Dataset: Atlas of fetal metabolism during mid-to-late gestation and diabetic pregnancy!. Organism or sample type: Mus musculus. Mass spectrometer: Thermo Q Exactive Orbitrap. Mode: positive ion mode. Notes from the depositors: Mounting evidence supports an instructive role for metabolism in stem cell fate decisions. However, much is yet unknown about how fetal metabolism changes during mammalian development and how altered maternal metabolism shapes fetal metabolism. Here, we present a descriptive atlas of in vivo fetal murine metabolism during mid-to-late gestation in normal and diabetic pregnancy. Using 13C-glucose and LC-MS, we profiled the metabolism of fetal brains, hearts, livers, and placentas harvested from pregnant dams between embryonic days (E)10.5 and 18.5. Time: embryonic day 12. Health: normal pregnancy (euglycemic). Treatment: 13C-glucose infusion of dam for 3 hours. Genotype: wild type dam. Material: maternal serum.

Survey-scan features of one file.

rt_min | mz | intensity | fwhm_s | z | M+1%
0.18 | 167.1537 | 3.4e4 | 30 | - | -
0.24 | 212.1737 | 4.3e4 | 37 | - | -
0.30 | 187.0706 | 2.4e4 | 17 | - | -
0.41 | 182.1646 | 5.3e3 | 45 | - | -
0.58 | 212.1301 | 4.0e4 | 65 | - | -
0.58 | 252.0240 | 4.2e3 | 34 | - | -
0.58 | 405.2210 | 3.8e3 | 24 | - | -
0.64 | 462.1440 | 5.1e3 | 55 | - | -
0.64 | 233.9820 | 4.8e3 | 20 | - | -
0.64 | 538.0101 | 4.4e3 | 31 | - | -
0.70 | 212.0633 | 3.1e4 | 38 | - | -
0.70 | 161.1166 | 4.1e3 | 28 | - | -
0.70 | 150.0908 | 4.1e3 | 27 | - | -
0.75 | 157.1694 | 4.8e4 | 58 | - | -
0.75 | 171.1196 | 6.5e3 | 14 | - | -
0.81 | 199.0959 | 4.5e3 | 38 | - | -
0.81 | 242.1741 | 4.2e3 | 45 | - | -
0.86 | 212.0563 | 2.1e4 | 41 | - | -
0.92 | 212.1771 | 5.5e4 | 52 | - | -
0.92 | 171.1719 | 1.0e4 | 58 | - | -
0.92 | 234.1145 | 5.0e3 | 58 | - | -
0.92 | 138.0545 | 4.7e3 | 24 | - | -
0.98 | 234.1706 | 5.8e3 | 65 | - | -
0.98 | 239.1479 | 5.6e3 | 55 | - | -
0.98 | 382.0388 | 5.5e3 | 58 | - | -
0.98 | 229.1984 | 4.7e3 | 58 | - | -
0.98 | 460.0328 | 4.5e3 | 31 | - | -
0.98 | 478.0264 | 4.5e3 | 45 | - | -
1.04 | 122.0268 | 6.2e3 | 58 | - | -
1.04 | 362.0213 | 5.7e3 | 38 | - | -
1.04 | 234.0638 | 5.2e3 | 62 | - | -
1.04 | 645.1232 | 5.0e3 | 65 | - | -
1.04 | 300.9265 | 5.0e3 | 48 | - | -
1.04 | 220.1319 | 4.9e3 | 51 | - | -
1.04 | 89.0712 | 4.3e3 | 31 | - | -
1.04 | 166.0493 | 4.3e3 | 27 | - | -
1.04 | 299.2567 | 4.2e3 | 44 | - | -
1.04 | 147.1011 | 3.7e3 | 27 | - | -
1.10 | 212.0100 | 4.1e4 | 27 | - | -
1.10 | 212.1736 | 3.9e4 | 21 | - | -
